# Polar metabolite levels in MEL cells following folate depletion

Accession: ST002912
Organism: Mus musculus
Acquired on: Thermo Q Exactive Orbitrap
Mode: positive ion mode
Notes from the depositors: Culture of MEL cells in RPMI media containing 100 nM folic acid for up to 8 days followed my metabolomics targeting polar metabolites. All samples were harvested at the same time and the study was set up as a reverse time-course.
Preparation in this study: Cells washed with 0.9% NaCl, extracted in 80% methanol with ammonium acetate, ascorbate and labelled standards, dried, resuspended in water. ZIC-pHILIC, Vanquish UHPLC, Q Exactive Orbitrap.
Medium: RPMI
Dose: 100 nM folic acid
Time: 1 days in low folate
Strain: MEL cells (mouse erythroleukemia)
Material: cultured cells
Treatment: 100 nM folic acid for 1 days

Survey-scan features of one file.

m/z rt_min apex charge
358.222 5.80 6.3e4 -
314.268 5.80 5.8e4 -
149.013 5.84 7.8e4 -
285.108 5.84 5.8e4 -
190.126 5.84 5.3e4 -
344.163 5.87 2.2e5 -
301.114 5.87 6.0e4 -
360.311 5.87 5.5e4 -
770.603 5.87 5.5e4 -
339.264 5.89 2.6e5 -
117.139 5.89 8.1e4 -
127.087 5.89 6.7e4 -
550.628 5.89 6.6e4 -
170.081 5.89 5.6e4 -
473.102 5.89 5.5e4 -
471.105 5.90 6.2e4 -
126.054 5.91 4.5e5 -
167.154 5.91 4.3e5 1
184.058 5.91 4.0e5 -
162.083 5.91 3.1e5 -
358.980 5.91 1.7e5 -
273.119 5.91 1.6e5 -
132.097 5.91 1.6e5 -
200.032 5.91 1.2e5 -
117.074 5.91 8.4e4 -
166.097 5.91 7.6e4 -
400.207 5.91 6.3e4 -
614.482 5.91 5.7e4 -
345.167 5.91 5.7e4 -
142.086 5.91 5.4e4 -
162.069 5.94 4.0e5 -
223.093 5.94 3.4e5 -
206.040 5.94 2.5e5 -
128.058 5.94 1.9e5 -
162.130 5.94 9.9e4 -
91.743 5.94 8.6e4 -
116.045 5.94 8.1e4 -
250.051 5.94 7.7e4 -
133.134 5.94 7.7e4 -
211.169 5.94 7.1e4 -
